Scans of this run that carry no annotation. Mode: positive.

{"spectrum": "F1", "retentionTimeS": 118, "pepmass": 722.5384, "peaks": [[97.0659, 8], [135.0869, 4], [145.8754, 4], [146.9621, 4], [149.1080, 4], [154.8931, 4], [157.0625, 4], [158.8624, 4], [164.9908, 4], [175.0668, 4], [184.0775, 100], [185.0837, 34], [186.0812, 23], [210.8143, 4], [221.1383, 4], [225.8698, 4], [242.0431, 4], [267.8586, 4], [352.9831, 4], [363.2486, 4], [364.2833, 4], [369.3381, 4], [370.9929, 4], [391.8812, 4], [406.8698, 4], [460.5567, 8], [674.5068, 15], [702.3788, 8]]}

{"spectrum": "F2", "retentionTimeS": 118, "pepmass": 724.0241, "peaks": [[156.0830, 25], [162.9895, 25], [180.7936, 25], [184.0794, 75], [185.0780, 50], [186.0409, 25], [200.0289, 25], [204.1886, 25], [259.0833, 25], [261.2549, 25], [273.1633, 25], [293.9811, 25], [320.9083, 25], [322.0876, 25], [327.2255, 25], [352.1703, 25], [353.0280, 25], [356.1057, 25], [358.0390, 25], [360.4470, 25], [361.3013, 25], [386.6905, 25], [390.1888, 25], [396.0039, 25], [450.3205, 50], [498.4038, 25], [502.1664, 25], [665.4492, 100]]}

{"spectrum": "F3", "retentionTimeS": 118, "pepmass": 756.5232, "peaks": [[86.1002, 2], [184.0794, 100], [262.0596, 4], [697.5081, 2]]}

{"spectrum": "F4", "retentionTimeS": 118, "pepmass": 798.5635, "peaks": [[43.9517, 6], [184.0813, 100], [185.0818, 3], [191.8419, 3], [225.1859, 3], [227.2765, 3], [229.7472, 3], [236.0958, 3], [244.2081, 3], [245.7347, 3], [248.0799, 3], [251.8996, 3], [254.2000, 3], [257.0581, 3], [261.9049, 3], [262.0528, 6], [335.9287, 6], [489.7353, 6], [496.8895, 6], [601.3206, 6], [646.6880, 6], [700.5066, 9], [738.4868, 6], [739.4877, 9], [758.6113, 6], [776.6076, 52], [780.5918, 60], [796.1666, 6]]}

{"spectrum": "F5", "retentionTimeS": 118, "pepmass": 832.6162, "peaks": [[117.0331, 2], [148.1520, 2], [184.0794, 70], [288.7563, 2], [355.0906, 2], [440.7274, 2], [482.0187, 2], [622.4316, 2], [675.8726, 2], [709.3798, 2], [773.5206, 3], [780.5997, 3], [788.5711, 2], [798.5913, 9], [799.5805, 2], [832.6287, 100]]}

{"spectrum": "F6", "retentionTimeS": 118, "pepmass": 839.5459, "peaks": [[184.0775, 100], [185.0799, 12], [190.0688, 6], [195.0200, 6], [198.9947, 6], [206.1654, 6], [212.0445, 6], [221.7406, 6], [227.1282, 12], [228.1099, 6], [229.2490, 6], [257.0627, 6], [259.1240, 6], [262.0619, 18], [274.3004, 6], [275.0247, 6], [292.7126, 6], [305.1797, 6], [452.3388, 12], [495.3087, 12], [526.3187, 12], [665.8407, 6], [666.4646, 6], [695.4904, 12], [754.5562, 41], [781.5895, 12], [821.5866, 12], [836.6442, 99]]}

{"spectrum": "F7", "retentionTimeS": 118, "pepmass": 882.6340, "peaks": [[163.8393, 7], [184.0775, 42], [190.2083, 7], [197.2440, 7], [203.0595, 7], [203.2017, 7], [207.9409, 7], [212.0281, 7], [223.8866, 7], [236.1520, 7], [254.0678, 7], [260.1815, 7], [277.0280, 7], [309.9117, 7], [330.3829, 7], [338.1631, 7], [341.2039, 7], [343.2656, 7], [357.8236, 7], [361.0235, 7], [428.2019, 15], [652.5229, 7], [661.6443, 7], [664.6844, 7], [754.5601, 22], [839.5450, 22], [839.6631, 30], [882.6372, 100]]}

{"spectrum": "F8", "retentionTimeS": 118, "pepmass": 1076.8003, "peaks": [[184.0489, 13], [195.9297, 13], [201.2133, 13], [204.0079, 13], [221.9980, 13], [225.1902, 13], [233.9585, 13], [241.0646, 13], [250.8301, 13], [284.6989, 13], [288.8471, 13], [297.7837, 13], [310.0676, 13], [314.1543, 13], [315.9803, 13], [325.7324, 13], [327.6858, 13], [355.3502, 13], [361.8224, 13], [532.9976, 26], [577.7293, 26], [654.8801, 26], [787.0445, 13], [789.1079, 13], [832.1705, 13], [882.6372, 100], [928.0833, 26], [1076.8068, 39]]}

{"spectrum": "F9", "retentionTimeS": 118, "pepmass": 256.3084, "peaks": [[43.0545, 2], [44.0533, 2], [46.0559, 2], [57.0734, 2], [60.0828, 13], [65.9539, 2], [68.0301, 2], [69.0645, 2], [71.0690, 2], [77.9230, 2], [79.0523, 2], [85.1029, 2], [89.0620, 5], [96.1018, 2], [97.8831, 2], [100.9024, 2], [107.9339, 2], [118.8784, 2], [134.9449, 2], [135.1000, 2], [144.1442, 2], [163.1044, 2], [171.1413, 2], [172.9608, 2], [189.0027, 2], [205.8426, 2], [229.7430, 2], [256.3106, 100]]}

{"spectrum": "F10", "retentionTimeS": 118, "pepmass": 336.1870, "peaks": [[50.9531, 6], [63.9841, 6], [75.9299, 6], [79.0548, 12], [89.0633, 12], [92.8955, 6], [93.8979, 6], [103.0553, 6], [105.0724, 82], [114.1022, 6], [124.1015, 6], [125.8407, 6], [137.0706, 6], [137.9325, 6], [138.8815, 6], [139.0058, 6], [155.9408, 6], [157.0343, 6], [160.0603, 6], [161.0557, 6], [165.1804, 6], [170.9778, 6], [172.0913, 6], [176.0779, 12], [177.0864, 12], [232.1199, 18], [256.3061, 31], [336.1863, 100]]}

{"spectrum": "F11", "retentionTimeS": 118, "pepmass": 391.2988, "peaks": [[40.0189, 3], [43.0591, 3], [56.9079, 3], [57.0681, 7], [63.0879, 3], [71.0880, 7], [91.0437, 3], [105.0710, 10], [145.0618, 3], [146.0316, 3], [149.0274, 100], [160.0941, 3], [167.0478, 7], [169.8678, 3], [171.1193, 3], [177.0658, 3], [185.1430, 3], [203.0916, 3], [221.1780, 3], [224.9224, 3], [232.8121, 3], [235.0841, 3], [264.9592, 3], [270.1221, 3], [272.3301, 3], [279.0973, 3], [287.8496, 3], [300.1188, 3]]}

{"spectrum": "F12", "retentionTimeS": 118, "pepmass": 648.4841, "peaks": [[133.0901, 10], [172.0747, 3], [184.0775, 100], [198.9015, 3], [233.1596, 3], [235.9727, 3], [246.8662, 3], [248.3057, 3], [251.9219, 3], [257.7864, 3], [275.1762, 3], [275.8597, 3], [289.2724, 3], [292.0926, 3], [293.2057, 7], [294.0751, 3], [301.3374, 3], [303.0524, 3], [303.8040, 3], [305.9904, 3], [311.0930, 3], [319.1735, 7], [321.7825, 3], [326.0495, 3], [355.2098, 3], [507.4617, 7], [631.3798, 7], [648.4869, 42]]}

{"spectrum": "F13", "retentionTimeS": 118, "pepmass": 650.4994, "peaks": [[184.0813, 100], [650.5069, 26]]}

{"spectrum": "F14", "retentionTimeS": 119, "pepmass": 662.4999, "peaks": [[123.1202, 3], [139.9668, 3], [184.0775, 44], [211.2103, 3], [237.2244, 3], [273.2400, 3], [311.2764, 3], [521.4775, 100], [534.6374, 3], [650.4890, 14]]}

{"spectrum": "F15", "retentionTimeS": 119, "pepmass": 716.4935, "peaks": [[184.0756, 17], [521.4807, 8], [575.5290, 100], [657.4252, 5]]}

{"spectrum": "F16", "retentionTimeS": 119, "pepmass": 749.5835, "peaks": [[86.1015, 4], [184.0775, 88], [185.0818, 25], [266.1386, 4], [339.3037, 4], [575.5256, 100], [657.4180, 8], [716.5245, 11], [731.5599, 16], [749.5845, 92]]}

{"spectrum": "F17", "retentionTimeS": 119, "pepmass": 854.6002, "peaks": [[184.0756, 43], [185.0761, 4], [235.9145, 4], [291.2645, 4], [310.3448, 4], [326.8722, 4], [345.3466, 4], [347.7535, 4], [361.2986, 4], [365.3409, 4], [367.6789, 4], [383.3345, 4], [383.7611, 4], [386.4473, 4], [436.3716, 4], [482.9015, 4], [489.2005, 4], [502.2515, 4], [508.5038, 4], [515.4391, 4], [544.3386, 8], [571.5609, 4], [606.7398, 4], [727.5362, 8], [753.5605, 8], [795.5164, 8], [812.6562, 29], [854.5970, 100]]}

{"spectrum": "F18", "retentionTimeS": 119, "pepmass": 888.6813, "peaks": [[144.1847, 8], [173.0477, 16], [182.7946, 8], [184.0775, 78], [196.2407, 8], [272.1979, 8], [279.9620, 8], [299.0364, 8], [321.1727, 8], [330.7917, 16], [332.6782, 8], [332.8423, 8], [341.8272, 8], [361.2639, 8], [379.2648, 8], [394.0235, 8], [422.4544, 8], [429.3484, 8], [429.5174, 8], [433.7481, 8], [437.3615, 8], [439.8427, 8], [505.8105, 8], [545.5886, 8], [554.9015, 8], [679.5275, 16], [854.6135, 58], [888.6724, 100]]}

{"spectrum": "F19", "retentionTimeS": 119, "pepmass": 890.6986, "peaks": [[102.8770, 15], [140.9111, 15], [184.0813, 38], [203.1176, 8], [232.1285, 8], [243.0171, 8], [247.1533, 8], [253.7252, 8], [268.3257, 8], [313.2508, 8], [337.9951, 8], [353.6805, 8], [359.0182, 8], [359.7003, 8], [376.9747, 8], [381.2626, 8], [389.1151, 8], [396.2892, 8], [398.9655, 8], [416.8635, 8], [440.2525, 8], [547.2673, 8], [577.5976, 8], [670.0576, 15], [752.9357, 15], [835.6160, 15], [888.6766, 31], [890.7013, 100]]}

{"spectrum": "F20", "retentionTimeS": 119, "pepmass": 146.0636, "peaks": [[40.9930, 43], [43.0407, 50], [54.9563, 50], [61.0926, 43], [62.9564, 43], [63.9449, 43], [66.9105, 43], [68.0407, 50], [68.9701, 43], [77.0128, 50], [86.0560, 50], [91.0613, 100], [103.0555, 43], [104.0007, 43], [105.0539, 43], [106.0415, 43], [107.9268, 43], [109.9481, 43], [110.9776, 43], [111.1020, 43], [117.1428, 50], [118.0725, 100], [119.0335, 50], [120.0584, 50], [128.0609, 50], [129.0488, 100], [137.0560, 50], [146.0642, 50]]}

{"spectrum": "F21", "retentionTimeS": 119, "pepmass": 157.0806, "peaks": [[42.0325, 20], [42.9062, 20], [43.0213, 20], [45.0336, 40], [55.0543, 40], [62.0797, 20], [68.0500, 40], [69.0810, 20], [70.0374, 20], [74.9329, 20], [77.0412, 20], [79.8881, 20], [84.0433, 20], [85.0421, 20], [86.0391, 20], [94.0656, 20], [98.9764, 20], [109.0818, 40], [114.0364, 17], [119.0779, 17], [120.0014, 17], [121.8916, 17], [130.0694, 100], [131.0731, 20], [133.0093, 20], [140.0502, 40], [142.0347, 20], [146.0642, 20]]}

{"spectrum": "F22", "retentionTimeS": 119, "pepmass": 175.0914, "peaks": [[44.0553, 6], [54.9657, 2], [56.0515, 3], [70.0704, 6], [77.0436, 3], [78.0150, 3], [82.0314, 6], [91.0573, 3], [94.0670, 9], [103.0569, 9], [104.0523, 12], [105.0366, 6], [107.0511, 3], [115.0607, 3], [117.0576, 3], [118.0679, 6], [119.0488, 3], [128.0561, 9], [130.0710, 68], [131.0506, 3], [132.0483, 100], [146.0727, 6], [147.0646, 6], [154.1457, 3], [156.0517, 3], [157.0751, 9], [158.0666, 6], [164.1779, 3]]}

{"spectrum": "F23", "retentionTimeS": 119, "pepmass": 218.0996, "peaks": [[95.0866, 2], [118.0679, 7], [128.0577, 2], [130.0694, 6], [132.0483, 2], [145.0807, 100], [146.0642, 5], [147.0595, 23], [157.0804, 11], [173.0738, 4]]}

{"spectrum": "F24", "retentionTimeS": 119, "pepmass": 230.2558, "peaks": [[41.9387, 9], [43.0555, 9], [57.0714, 26], [58.0663, 100], [59.0406, 9], [67.0554, 9], [71.0490, 9], [100.0433, 9], [113.0375, 9], [118.0710, 9], [138.9464, 9], [139.0590, 9], [144.0483, 9], [145.0807, 46], [147.0663, 9], [149.1186, 7], [150.0674, 7], [151.0970, 7], [151.8424, 7], [151.9827, 7], [152.1699, 7], [153.0780, 7], [156.0780, 7], [157.0047, 7], [160.0855, 7], [168.0668, 7], [174.0607, 9], [230.2549, 17]]}

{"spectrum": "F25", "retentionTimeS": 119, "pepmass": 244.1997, "peaks": [[41.0398, 17], [42.9320, 12], [43.0555, 66], [44.0152, 12], [55.0553, 34], [57.0704, 35], [62.0608, 29], [67.0543, 29], [69.0705, 40], [71.0869, 23], [74.0281, 12], [79.0537, 17], [81.0719, 41], [83.0862, 66], [85.1069, 17], [86.0638, 12], [93.0719, 29], [95.0893, 100], [96.0827, 23], [97.1034, 41], [107.0860, 41], [111.0827, 23], [121.1031, 58], [124.1158, 17], [130.0726, 29], [163.1567, 23], [180.1822, 36], [198.1949, 17]]}

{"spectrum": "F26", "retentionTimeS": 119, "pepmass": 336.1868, "peaks": [[43.0177, 4], [60.0154, 4], [62.0365, 4], [71.0857, 8], [74.0619, 4], [79.0587, 4], [83.0900, 4], [103.0569, 8], [105.0740, 70], [114.0183, 4], [115.0381, 4], [147.8240, 4], [161.0471, 8], [176.0689, 4], [180.1746, 8], [185.0324, 4], [199.8047, 4], [202.0058, 4], [207.9109, 3], [208.1703, 3], [208.9334, 3], [209.1834, 3], [210.9575, 3], [232.1182, 8], [244.1273, 8], [244.2679, 4], [246.0789, 4], [336.1869, 100]]}

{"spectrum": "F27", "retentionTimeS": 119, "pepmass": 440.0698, "peaks": [[84.0755, 4], [98.0071, 4], [103.0598, 9], [105.0740, 9], [115.0230, 4], [125.0036, 4], [131.0538, 4], [139.0358, 9], [141.0282, 4], [158.9388, 4], [185.0668, 4], [239.9230, 4], [245.0020, 4], [247.0499, 4], [249.9721, 4], [254.1377, 4], [254.2789, 4], [256.9572, 4], [276.7946, 4], [306.9800, 4], [307.2682, 4], [322.1992, 4], [336.1869, 9], [358.0050, 4], [405.7402, 4], [423.2094, 4], [424.7460, 4], [440.0734, 100]]}

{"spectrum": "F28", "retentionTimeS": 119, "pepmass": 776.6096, "peaks": [[86.0977, 2], [184.0778, 67], [185.0840, 3], [186.0911, 2], [339.3043, 2], [440.0705, 2], [635.5370, 3], [702.3391, 2], [717.4741, 3], [742.5763, 2], [758.6010, 15], [774.2256, 3], [776.6129, 100]]}

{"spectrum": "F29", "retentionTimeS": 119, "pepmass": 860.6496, "peaks": [[133.0012, 3], [177.1054, 3], [184.0740, 48], [185.0860, 3], [262.0646, 3], [353.0867, 3], [426.4653, 3], [433.0408, 3], [464.0506, 3], [480.2686, 3], [487.2698, 3], [490.7069, 3], [507.8267, 3], [508.3019, 3], [514.1678, 3], [536.8015, 3], [588.8290, 3], [621.4969, 3], [635.2961, 3], [650.8271, 3], [704.5009, 3], [705.4562, 3], [726.5219, 3], [745.5051, 9], [786.6398, 6], [804.5930, 48], [842.7053, 6], [860.6568, 100]]}

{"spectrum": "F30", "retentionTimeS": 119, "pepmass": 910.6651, "peaks": [[56.9717, 3], [133.1212, 3], [134.1105, 3], [156.1412, 3], [177.9312, 3], [184.0778, 32], [186.0815, 3], [190.0304, 3], [195.8494, 3], [229.1133, 3], [262.0305, 3], [358.8538, 3], [487.9432, 3], [490.7723, 3], [561.7332, 3], [578.5988, 3], [594.8156, 3], [603.6224, 3], [606.4778, 3], [611.4058, 3], [615.1332, 3], [676.4512, 3], [700.5078, 3], [825.6213, 5], [860.6527, 23], [892.6248, 5], [906.7294, 5], [910.6650, 100]]}

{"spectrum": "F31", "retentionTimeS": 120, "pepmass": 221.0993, "peaks": [[57.0375, 25], [74.0281, 50], [104.0523, 25], [107.0511, 100], [108.0407, 25], [130.0742, 75], [132.0499, 75], [137.0527, 25], [141.0048, 25], [148.9281, 21], [149.0293, 21], [149.1632, 21], [149.9504, 25], [150.0588, 21], [151.0918, 21], [152.0018, 21], [153.1527, 21], [154.1893, 21], [155.0981, 21], [157.0769, 50], [157.7999, 25], [158.0666, 75], [162.0599, 25], [166.7957, 50], [175.0894, 50], [186.0643, 25], [199.0624, 25], [203.0258, 25]]}

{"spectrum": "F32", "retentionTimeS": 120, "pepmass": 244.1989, "peaks": [[41.0407, 16], [43.0555, 43], [44.0516, 20], [55.0553, 40], [57.0725, 34], [62.0619, 20], [67.0543, 45], [69.0716, 61], [71.0881, 100], [72.0822, 12], [79.0587, 16], [81.0732, 69], [83.0887, 80], [85.1018, 20], [86.0638, 16], [91.0546, 16], [93.0705, 57], [95.0866, 71], [97.1020, 70], [100.0784, 32], [107.0875, 55], [111.0842, 23], [121.1078, 20], [124.1174, 16], [130.0726, 60], [131.0892, 16], [163.1549, 20], [180.1784, 53]]}

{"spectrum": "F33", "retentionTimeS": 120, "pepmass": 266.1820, "peaks": [[50.0315, 20], [56.0315, 20], [59.0503, 40], [61.0102, 20], [62.0619, 20], [69.0693, 20], [71.0881, 60], [73.0303, 40], [74.9925, 20], [78.9887, 20], [80.0565, 20], [81.0732, 20], [83.0541, 20], [84.0304, 20], [85.1031, 20], [86.0991, 20], [93.0746, 20], [95.0934, 20], [96.9110, 20], [97.0660, 40], [100.0840, 20], [101.0636, 40], [107.0860, 40], [109.9171, 20], [120.0830, 20], [121.1047, 40], [136.0641, 100], [192.1090, 40]]}

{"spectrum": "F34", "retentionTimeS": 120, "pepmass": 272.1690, "peaks": [[43.0177, 19], [44.0506, 19], [57.0725, 38], [58.0674, 19], [62.0575, 19], [70.0657, 100], [71.0869, 38], [74.0208, 19], [75.0302, 57], [85.1056, 19], [86.0651, 19], [93.0732, 38], [94.0275, 38], [97.0259, 19], [102.0635, 19], [104.0752, 38], [105.0697, 19], [107.0860, 38], [109.1009, 19], [113.1003, 19], [114.0589, 19], [118.0679, 19], [124.0845, 19], [131.0860, 19], [136.0805, 19], [137.9509, 19], [141.1149, 38], [158.0842, 19]]}

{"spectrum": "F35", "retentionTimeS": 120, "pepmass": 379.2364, "peaks": [[85.0862, 13], [93.0719, 27], [107.0526, 27], [116.0790, 13], [119.0089, 13], [120.0861, 13], [121.9040, 13], [128.1468, 13], [135.0463, 13], [136.0624, 27], [163.0993, 13], [172.1396, 100], [180.1162, 27], [182.8823, 13], [196.0993, 13], [231.1963, 13], [246.1605, 13], [254.2990, 27], [259.1923, 27], [267.1787, 13], [281.1984, 13], [285.1810, 13], [307.6649, 13], [316.6558, 13], [319.2017, 27], [356.0347, 13], [361.1283, 13], [370.1278, 13]]}

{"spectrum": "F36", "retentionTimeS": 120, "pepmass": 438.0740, "peaks": [[47.9978, 5], [85.9114, 5], [139.0375, 22], [144.0010, 5], [148.9573, 5], [172.1396, 11], [182.1229, 5], [184.0740, 5], [189.1944, 5], [234.0965, 5], [271.1629, 5], [286.0551, 5], [287.1781, 5], [288.9503, 5], [289.7009, 5], [290.0862, 5], [296.9554, 5], [297.8327, 5], [300.0561, 5], [323.0675, 5], [323.7524, 5], [343.1985, 5], [376.2717, 5], [385.1920, 5], [388.9800, 5], [411.1765, 5], [429.9551, 5], [438.0739, 100]]}

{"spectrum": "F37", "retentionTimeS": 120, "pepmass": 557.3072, "peaks": [[98.9918, 40], [119.0902, 40], [121.1016, 20], [129.0616, 20], [131.0522, 20], [135.1198, 20], [145.1010, 40], [145.9181, 20], [150.1363, 20], [155.0159, 40], [156.8427, 40], [157.0998, 20], [169.0887, 20], [171.1159, 20], [171.8392, 20], [173.0258, 20], [175.1526, 40], [175.8527, 20], [187.1316, 20], [194.0031, 20], [197.0115, 20], [206.2021, 40], [244.1822, 40], [247.0654, 40], [293.2327, 40], [311.2497, 40], [385.2968, 100], [438.0739, 80]]}

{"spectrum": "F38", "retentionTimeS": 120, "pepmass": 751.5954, "peaks": [[147.8394, 4], [180.1520, 4], [184.0797, 40], [185.0821, 12], [186.0853, 8], [208.8136, 4], [237.8139, 4], [238.1695, 4], [251.1801, 4], [274.0611, 4], [284.9295, 8], [287.0257, 4], [289.9378, 4], [293.2495, 4], [303.0799, 4], [356.0798, 4], [362.2749, 4], [363.4341, 4], [370.2873, 4], [383.2691, 4], [385.2775, 8], [406.0488, 4], [421.8401, 4], [430.0629, 4], [435.0054, 4], [610.4992, 8], [733.5049, 8], [751.6033, 100]]}

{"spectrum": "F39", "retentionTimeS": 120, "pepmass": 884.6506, "peaks": [[168.7928, 1], [170.0861, 1], [180.1105, 1], [184.0816, 39], [185.0802, 3], [204.0885, 1], [236.2474, 1], [299.8832, 1], [304.6772, 1], [320.2546, 1], [346.3508, 1], [390.1950, 1], [391.3562, 1], [425.8647, 1], [429.4599, 1], [435.0552, 1], [448.0398, 1], [450.2975, 1], [470.4787, 1], [580.0466, 1], [587.4964, 1], [591.9399, 1], [743.4880, 2], [784.6230, 6], [799.6017, 2], [802.6209, 9], [881.9458, 2], [884.6607, 100]]}

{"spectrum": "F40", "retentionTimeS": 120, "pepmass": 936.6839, "peaks": [[153.8963, 3], [179.9691, 3], [184.0778, 40], [202.8717, 3], [208.1845, 3], [235.8674, 3], [259.2398, 3], [264.8590, 3], [287.1685, 3], [289.1964, 3], [293.2134, 3], [300.7844, 3], [328.0070, 3], [352.0971, 5], [444.8209, 3], [475.8376, 3], [480.9741, 3], [485.4133, 3], [495.5692, 3], [504.8036, 3], [541.8832, 3], [545.9178, 3], [650.5905, 5], [717.3423, 5], [730.9835, 5], [741.1714, 5], [884.6566, 46], [936.6889, 100]]}

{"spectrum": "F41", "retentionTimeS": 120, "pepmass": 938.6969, "peaks": [[164.8882, 7], [176.0540, 7], [184.0797, 37], [185.0802, 7], [201.1359, 7], [204.1006, 7], [239.1573, 7], [251.1311, 7], [259.7175, 7], [278.1219, 7], [368.8419, 7], [384.3925, 7], [392.1908, 7], [406.2414, 7], [413.2023, 7], [452.7611, 7], [453.3983, 7], [462.4807, 7], [467.1619, 7], [479.0159, 7], [497.1786, 7], [521.6646, 7], [524.7570, 7], [526.1326, 7], [556.2739, 7], [589.2690, 7], [911.4328, 15], [936.6889, 100]]}

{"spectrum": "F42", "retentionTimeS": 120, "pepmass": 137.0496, "peaks": [[43.0066, 17], [43.9937, 17], [48.9115, 17], [49.9152, 17], [50.9231, 17], [55.0313, 20], [56.0525, 20], [58.0491, 17], [59.0513, 17], [61.9169, 17], [63.8976, 20], [67.0312, 17], [67.9039, 17], [68.0313, 20], [68.9502, 17], [74.0740, 17], [74.9900, 17], [80.0527, 40], [82.0110, 20], [92.0253, 40], [93.0352, 20], [94.0737, 60], [95.0440, 40], [110.0158, 20], [119.0426, 20], [120.0429, 100], [133.9152, 20], [137.0493, 60]]}

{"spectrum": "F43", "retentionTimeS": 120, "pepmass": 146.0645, "peaks": [[40.0261, 21], [40.9876, 21], [42.0379, 21], [43.0176, 21], [45.0533, 21], [47.9647, 25], [49.0000, 21], [61.9733, 25], [66.9599, 25], [70.0656, 25], [73.8926, 25], [80.0527, 25], [82.0352, 25], [85.0693, 25], [86.0455, 25], [91.0612, 75], [102.0336, 25], [110.0349, 25], [116.8478, 25], [117.0591, 25], [118.0693, 50], [120.0429, 25], [128.0576, 50], [129.0519, 25], [131.0842, 25], [133.0919, 25], [137.1563, 25], [146.0623, 100]]}

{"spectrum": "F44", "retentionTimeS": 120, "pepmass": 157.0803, "peaks": [[43.0324, 8], [55.0198, 8], [67.0554, 17], [68.0499, 8], [77.0423, 8], [86.0481, 8], [86.9841, 8], [98.9777, 8], [100.0418, 17], [103.0568, 17], [111.0767, 17], [113.8652, 7], [114.1338, 7], [115.0425, 8], [115.8655, 7], [116.0304, 7], [116.9131, 7], [117.0651, 7], [118.1365, 7], [119.1008, 7], [119.8751, 7], [120.9067, 8], [122.0343, 7], [125.9527, 8], [126.9737, 8], [130.0693, 100], [143.9453, 8], [157.0785, 33]]}

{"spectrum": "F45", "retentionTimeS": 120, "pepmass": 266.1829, "peaks": [[41.9896, 8], [42.9375, 8], [78.0336, 8], [87.0470, 8], [93.0799, 8], [100.0797, 16], [101.0621, 16], [102.0506, 8], [106.0529, 8], [112.0594, 8], [113.0031, 8], [115.0847, 8], [128.0735, 16], [131.0118, 8], [136.0656, 100], [139.9536, 8], [152.0762, 8], [156.0691, 8], [177.1670, 8], [185.0724, 8], [196.9699, 8], [203.0557, 16], [212.9645, 8], [218.8996, 8], [222.2684, 8], [223.9793, 8], [249.0994, 16], [254.8325, 8]]}

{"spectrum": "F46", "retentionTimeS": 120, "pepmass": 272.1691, "peaks": [[43.0563, 14], [44.0525, 14], [48.9331, 14], [57.0724, 14], [62.0608, 14], [67.0554, 14], [69.0681, 14], [70.0656, 100], [71.0869, 14], [75.0265, 55], [91.0532, 14], [93.0745, 28], [95.0892, 14], [97.0826, 14], [98.1016, 14], [99.0323, 14], [104.0708, 14], [107.0903, 14], [109.0509, 14], [114.0963, 14], [115.0726, 14], [117.0682, 14], [123.0814, 14], [125.0427, 14], [131.0891, 14], [132.0111, 14], [133.1032, 14], [136.0525, 14]]}

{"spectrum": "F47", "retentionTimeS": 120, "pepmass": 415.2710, "peaks": [[47.0156, 3], [59.0524, 3], [70.0668, 44], [76.0035, 3], [81.0491, 3], [86.0977, 25], [87.0457, 3], [111.8497, 3], [114.0423, 3], [116.0743, 3], [121.8527, 3], [134.0827, 17], [136.0640, 3], [141.1065, 27], [144.0667, 3], [155.0210, 3], [157.1384, 3], [169.1032, 100], [170.0530, 3], [179.8389, 3], [184.0815, 3], [185.1374, 8], [188.7846, 3], [199.0484, 3], [229.1641, 20], [247.1734, 10], [282.1912, 10], [300.2092, 5]]}

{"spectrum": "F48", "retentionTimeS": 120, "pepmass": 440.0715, "peaks": [[70.0644, 9], [90.9111, 18], [111.9612, 9], [130.0340, 9], [134.0811, 9], [137.8616, 9], [139.0307, 18], [141.0314, 18], [155.1085, 9], [163.9960, 9], [169.1013, 18], [191.2235, 9], [196.2290, 9], [216.2442, 9], [229.1620, 9], [247.1535, 9], [266.9258, 9], [274.7104, 9], [282.1817, 9], [286.7850, 9], [300.1824, 9], [312.1054, 9], [327.0504, 9], [328.3198, 9], [333.7021, 9], [353.8976, 9], [365.0592, 9], [440.0730, 100]]}

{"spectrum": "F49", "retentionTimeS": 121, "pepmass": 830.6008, "peaks": [[55.0396, 2], [86.1003, 2], [125.0019, 2], [150.0621, 2], [177.9160, 2], [184.0796, 55], [185.0820, 2], [210.7574, 4], [215.9694, 2], [289.2392, 2], [409.6843, 2], [423.9495, 2], [440.0760, 4], [442.1569, 2], [442.2574, 2], [445.3008, 2], [445.9684, 2], [525.5714, 2], [532.2975, 2], [535.8116, 2], [537.1104, 2], [562.4823, 2], [632.4756, 4], [647.5215, 4], [678.7883, 4], [771.5213, 9], [828.0735, 4], [830.6071, 100]]}

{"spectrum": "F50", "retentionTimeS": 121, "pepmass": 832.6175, "peaks": [[86.0964, 1], [184.0796, 54], [830.6152, 5], [832.6254, 100]]}

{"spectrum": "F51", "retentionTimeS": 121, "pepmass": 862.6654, "peaks": [[86.0990, 1], [184.0815, 34], [262.0553, 1], [522.3737, 1], [832.6213, 37], [862.6651, 100]]}

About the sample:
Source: Homo sapiens
Mass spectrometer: ABI Sciex 6600 TripleTOF
Sample: strain: MCF-7; material: breast cancer cells; genotype: wild type; chromatography: Reversed phase; ACQUITY UPLC BEH Amide (100 x 2.1mm,1.7um)
Project: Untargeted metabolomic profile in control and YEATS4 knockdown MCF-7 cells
